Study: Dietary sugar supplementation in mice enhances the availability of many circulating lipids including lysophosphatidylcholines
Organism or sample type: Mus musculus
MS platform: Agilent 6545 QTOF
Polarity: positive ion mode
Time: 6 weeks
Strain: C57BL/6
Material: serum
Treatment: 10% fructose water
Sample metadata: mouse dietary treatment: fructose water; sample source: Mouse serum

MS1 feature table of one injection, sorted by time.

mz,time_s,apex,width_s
1021.7,1340,3.9e2,3
890.7,1340,3.5e2,7
745.6,1341,7.4e2,7
731.6,1341,1.4e3,6
1396.1,1341,8.1e2,4
1016.8,1341,6.1e2,5
896.7,1341,3.7e2,5
301.2,1342,9.0e2,5
746.6,1343,4.6e2,6
895.7,1343,3.7e2,3
673.6,1344,3.5e2,11
917.7,1344,5.8e2,13
895.7,1344,5.0e2,4
890.8,1344,3.5e2,8
921.7,1345,6.5e2,12
752.7,1346,1.5e3,2
713.6,1346,8.8e2,9
960.9,1346,5.7e2,9
1013.7,1347,5.9e2,5
515.4,1347,4.2e2,15
283.3,1348,9.5e2,10
792.6,1348,3.8e2,12
997.7,1348,1.9e3,5
753.7,1348,1.6e3,2
672.4,1348,3.8e2,7
1062.8,1349,7.3e2,5
368.3,1349,4.9e2,10
778.7,1349,3.7e2,4
701.5,1350,6.1e2,7
623.5,1350,4.1e2,3
319.2,1350,1.6e3,5
1007.3,1350,9.5e2,5
721.6,1350,9.2e2,9
440.4,1350,3.4e2,8
707.6,1351,2.1e3,8
736.7,1351,1.3e3,6
1348.1,1351,9.3e2,6
161.1,1351,4.8e2,4
968.8,1351,4.3e2,5
696.6,1351,4.0e2,4
1372.1,1351,6.0e2,5
1026.8,1351,4.8e2,9
949.7,1352,7.3e2,9
301.2,1352,4.9e2,5
702.5,1352,3.9e2,7
179.1,1353,7.3e2,5
866.7,1353,5.6e2,14
283.3,1354,8.0e2,10
1012.8,1354,1.1e3,8
716.4,1354,3.9e2,20
529.5,1355,1.1e3,5
963.7,1355,6.4e2,10
892.7,1356,1.7e3,14
963.8,1356,3.8e2,13
689.6,1356,1.5e3,10
697.6,1356,5.0e2,3
897.7,1357,1.2e3,8
962.8,1357,4.8e2,15
738.7,1358,3.7e2,5
724.7,1359,7.2e2,5
726.7,1360,3.7e2,5
765.6,1361,5.6e2,16
725.7,1361,3.8e2,5
716.4,1361,4.3e2,46
776.7,1362,2.2e3,5
989.7,1363,1.2e3,7
788.6,1363,3.6e2,3
1052.9,1364,1.1e3,5
712.6,1364,4.5e2,16
790.7,1365,1.3e3,8
991.7,1365,4.2e2,9
284.3,1365,3.7e2,12
1002.8,1366,7.7e2,9
733.6,1366,7.3e2,5
988.8,1366,2.0e3,7
939.7,1366,7.8e2,5
709.6,1366,4.9e2,5
682.6,1366,3.8e2,5
297.2,1367,1.2e3,5
283.3,1367,1.0e3,6
665.6,1367,7.9e2,7
687.6,1367,2.4e3,5
279.2,1367,7.1e2,7
1015.8,1369,1.0e3,4
735.6,1370,7.3e2,10
730.6,1371,1.1e3,11
800.7,1371,1.0e3,6
706.6,1371,6.0e2,3
814.7,1371,4.0e2,4
1054.3,1372,2.4e3,5
868.7,1372,2.2e3,12
1081.3,1372,1.1e3,6
938.8,1372,8.3e2,13
1052.9,1372,3.5e2,3
1082.3,1373,1.2e3,6
1021.8,1373,6.0e2,6
1016.8,1373,5.8e2,7
1030.9,1373,4.4e2,5
1064.9,1374,1.8e3,5
1078.9,1374,6.2e2,5
1028.9,1374,1.5e3,5
283.3,1375,8.3e2,13
842.7,1375,6.0e2,14
776.7,1376,1.1e3,2
873.7,1376,8.9e2,15
965.7,1376,8.3e2,10
869.7,1376,1.3e3,13
939.8,1377,5.7e2,6
952.8,1377,4.2e2,9
818.7,1378,1.1e3,12
792.7,1378,8.1e2,4
849.6,1378,4.8e2,3
823.7,1378,4.6e2,8
991.8,1379,1.4e3,3
915.7,1379,6.5e2,8
754.7,1379,4.9e2,8
888.8,1379,4.8e2,12
792.7,1380,9.7e2,4
712.6,1380,9.4e2,10
849.7,1380,8.9e2,2
932.8,1380,4.8e2,18
978.8,1381,1.9e3,4
367.3,1381,2.2e3,5
726.7,1381,5.6e2,4
745.8,1381,4.5e2,6
487.4,1381,3.9e2,12
984.7,1381,3.6e2,13
936.6,1381,3.5e2,16
849.7,1382,1.1e3,3
1002.8,1382,3.6e2,5
933.8,1382,3.5e2,7
790.7,1383,2.3e3,10
997.8,1383,2.0e3,5
707.6,1383,1.5e3,10
689.6,1383,8.2e2,10
928.8,1383,7.8e2,7
722.6,1383,6.8e2,2
762.6,1383,4.5e2,9
1043.8,1383,3.7e2,2
914.8,1383,1.8e3,9
1054.9,1383,1.6e3,5
321.2,1383,7.7e2,9
850.7,1383,6.8e2,10
303.2,1383,6.1e2,9
733.6,1383,5.7e2,9
980.8,1383,4.9e2,4
671.6,1383,3.9e2,8
711.6,1384,1.8e3,10
1066.9,1384,3.9e2,4
993.7,1384,3.8e2,11
515.4,1384,6.7e2,21
780.7,1384,3.9e2,12
722.6,1385,1.6e3,4
849.7,1385,1.0e3,4
708.6,1385,6.6e2,9
891.7,1385,4.5e2,14
880.7,1386,9.4e2,2
967.8,1386,2.2e3,2
980.8,1386,1.1e3,2
723.6,1386,8.2e2,6
954.8,1387,1.8e3,6
736.7,1387,3.9e2,4
917.7,1387,3.8e2,3
881.7,1387,7.7e2,5
908.7,1387,7.1e2,3
918.7,1387,6.5e2,7
980.9,1388,1.5e3,5
983.7,1388,4.6e2,6
976.8,1389,5.4e2,6
941.7,1389,1.4e3,7
908.8,1389,9.0e2,3
1159.3,1389,6.3e2,5
1022.8,1389,6.3e2,6
766.7,1390,2.1e3,2
924.8,1390,9.2e2,6
806.7,1390,4.3e2,10
478.4,1390,3.8e2,9
954.8,1391,1.7e3,7
1155.3,1391,1.3e3,5
665.6,1391,6.6e2,7
934.8,1391,6.1e2,5
1010.7,1391,5.7e2,7
996.8,1391,9.5e2,3
279.2,1391,5.0e2,6
942.8,1392,1.3e3,14
283.3,1392,9.6e2,13
832.6,1392,3.7e2,6
1036.7,1392,4.3e2,5
666.6,1392,3.7e2,3
967.7,1393,1.0e3,7
297.2,1393,7.1e2,6
700.5,1393,3.7e2,9
672.4,1393,3.7e2,22
487.4,1393,3.7e2,16
760.5,1393,4.8e2,187
678.5,1393,3.5e2,5
682.6,1394,2.4e3,6
687.6,1394,1.3e3,6
709.6,1394,6.2e2,7
616.5,1394,5.6e2,137
700.6,1394,4.8e2,4
858.8,1395,7.0e2,8
770.7,1395,4.8e2,7
849.7,1395,4.7e2,3
915.8,1395,3.8e2,2
808.7,1396,5.1e2,8
952.7,1396,1.8e3,2
283.3,1396,9.5e2,4
743.6,1396,7.8e2,5
515.4,1396,5.8e2,5
738.6,1397,2.0e3,7
908.8,1397,7.7e2,2
938.8,1397,3.6e2,5
338.3,1398,5.8e2,293
995.8,1398,5.5e2,6
885.8,1398,4.5e2,17
917.7,1398,7.7e2,7
864.8,1398,7.1e2,4
986.7,1398,5.7e2,7
825.7,1399,1.0e3,5
952.8,1399,4.7e2,8
998.8,1400,1.1e3,7
934.8,1400,1.0e3,6
904.8,1400,9.5e2,7
826.7,1400,5.8e2,6
864.8,1400,5.1e2,4
794.7,1401,1.1e3,7
995.9,1401,7.5e2,6
985.7,1401,3.9e2,5
1009.9,1401,3.6e2,4
1042.9,1402,9.1e2,8
1012.7,1402,5.3e2,6
867.7,1402,5.2e2,4
903.8,1402,4.0e2,4
1056.9,1402,3.6e2,5
1000.8,1402,3.9e2,12
1202.3,1404,2.3e3,4
1229.3,1404,9.2e2,5
936.7,1404,4.7e2,13
893.7,1404,1.2e3,5
1274.4,1404,4.6e2,3
573.5,1404,4.2e2,6
576.5,1404,4.0e2,5
920.8,1404,3.7e2,4
962.7,1405,6.9e2,6
928.8,1405,1.5e3,6
914.8,1405,5.7e2,5
934.9,1405,5.2e2,5
575.5,1406,8.5e2,7
849.8,1406,6.8e2,2
601.5,1406,5.3e2,8
1022.9,1406,3.7e2,6
884.8,1407,5.7e2,7
963.7,1407,4.7e2,5
972.8,1408,2.3e3,4
283.3,1408,5.7e2,3
599.5,1408,5.4e2,5
952.8,1408,5.2e2,2
782.7,1408,4.7e2,9
440.4,1408,4.4e2,64
996.8,1408,3.7e2,2
1021.9,1408,5.9e2,8
577.5,1408,4.5e2,4
964.8,1408,4.3e2,4
910.8,1409,2.3e3,5
980.9,1409,1.1e3,2
943.7,1409,9.2e2,6
808.7,1409,7.9e2,8
955.9,1409,4.8e2,7
936.8,1409,1.1e3,4
952.8,1409,9.1e2,2
985.9,1409,3.9e2,5
369.4,1410,1.5e3,7
283.3,1410,8.3e2,7
978.8,1410,7.4e2,5
768.7,1410,5.8e2,4
1004.9,1410,5.3e2,4
976.8,1410,1.9e3,6
714.6,1410,6.3e2,10
1012.7,1410,4.8e2,7
878.8,1410,4.3e2,14
754.7,1411,1.6e3,5
969.7,1411,8.8e2,5
1045.9,1411,4.2e2,8
905.8,1411,5.5e2,6
834.8,1412,1.6e3,6
684.6,1412,5.6e2,5
809.7,1412,4.4e2,11
839.7,1412,3.6e2,3
931.9,1413,1.4e3,4
748.5,1413,4.4e2,48
487.4,1413,4.0e2,8
865.7,1414,8.3e2,5
515.4,1414,5.3e2,15
1044.9,1415,5.3e2,18
1276.4,1416,1.8e3,5
1303.4,1416,9.8e2,5
891.7,1416,7.2e2,4
1347.4,1416,5.3e2,4
284.3,1416,3.7e2,8
988.7,1417,6.6e2,5
955.9,1417,3.9e2,4
997.7,1417,3.6e2,5
1014.7,1417,4.9e2,4
961.7,1417,3.7e2,4
1001.8,1417,3.5e2,5
945.7,1418,8.8e2,6
987.7,1418,5.3e2,4
1021.9,1418,1.5e3,9
936.8,1418,9.0e2,5
980.9,1418,7.2e2,5
919.7,1418,6.6e2,6
912.8,1418,6.4e2,4
687.6,1418,4.4e2,5
866.8,1419,5.6e2,9
966.8,1419,3.7e2,4
796.7,1419,1.2e3,5
256.3,1419,9.2e2,138
827.7,1419,9.1e2,4
1035.9,1419,5.4e2,23
515.4,1419,3.8e2,4
906.8,1420,1.6e3,5
1157.0,1420,1.0e3,5
686.6,1420,8.7e2,5
869.7,1420,5.9e2,5
684.6,1420,5.8e2,4
755.7,1420,4.9e2,3
768.7,1420,4.7e2,3
889.8,1420,3.6e2,5
549.5,1420,8.6e2,5
1143.0,1421,1.8e3,5
1055.9,1421,7.8e2,4
890.8,1421,4.7e2,5
938.7,1421,4.4e2,9
905.8,1421,9.8e2,5
976.8,1422,2.2e3,12
947.7,1422,6.3e2,11
897.7,1422,4.3e2,7
915.8,1423,1.3e3,5
895.7,1423,1.4e3,7
577.5,1424,2.2e3,6
603.5,1424,1.4e3,5
916.8,1424,1.3e3,6
857.8,1424,5.1e2,5
956.9,1425,1.8e3,5
1350.4,1425,1.8e3,4
941.8,1425,3.9e2,7
478.4,1425,3.4e2,6
1378.4,1426,9.2e2,5
1377.4,1426,6.1e2,5
1420.4,1426,4.1e2,2
921.7,1427,6.9e2,8
700.6,1427,4.0e2,7
912.8,1427,9.5e2,10
938.8,1427,4.9e2,4
811.8,1427,4.6e2,8
283.3,1428,8.9e2,4
964.7,1428,5.9e2,10
836.8,1428,1.3e3,2
977.8,1429,1.7e3,12
955.8,1429,1.1e3,5
810.7,1429,7.8e2,5
338.3,1429,4.9e2,14
837.8,1430,1.0e3,7
1047.9,1430,4.4e2,4
1046.9,1430,4.0e2,5
529.4,1432,3.6e2,8
726.6,1433,2.1e3,6
867.7,1433,1.1e3,6
955.8,1433,5.4e2,8
893.8,1433,1.6e3,4
381.4,1433,8.8e2,5
1451.4,1433,3.6e2,3
283.3,1434,8.5e2,5
662.6,1434,6.2e2,4
1452.4,1434,6.0e2,4
914.8,1434,1.8e3,5
1036.9,1434,7.5e2,6
1024.9,1434,5.6e2,4
1022.9,1435,1.8e3,7
778.5,1435,4.0e2,2
438.4,1435,3.5e2,6
709.5,1435,1.2e3,4
978.8,1435,7.7e2,12
1495.5,1435,6.3e2,4
1425.4,1436,2.1e3,4
1424.4,1436,1.4e3,5
934.9,1436,1.4e3,7
1364.1,1436,1.1e3,3
303.2,1436,1.0e3,5
515.4,1436,5.5e2,12
892.5,1436,4.3e2,116
285.3,1436,3.7e2,3
1039.9,1436,5.6e2,2
159.1,1436,4.1e2,2
982.9,1436,4.1e2,3
487.4,1436,3.9e2,11
484.4,1437,5.1e2,101
908.8,1437,1.9e3,2
855.7,1438,1.8e3,4
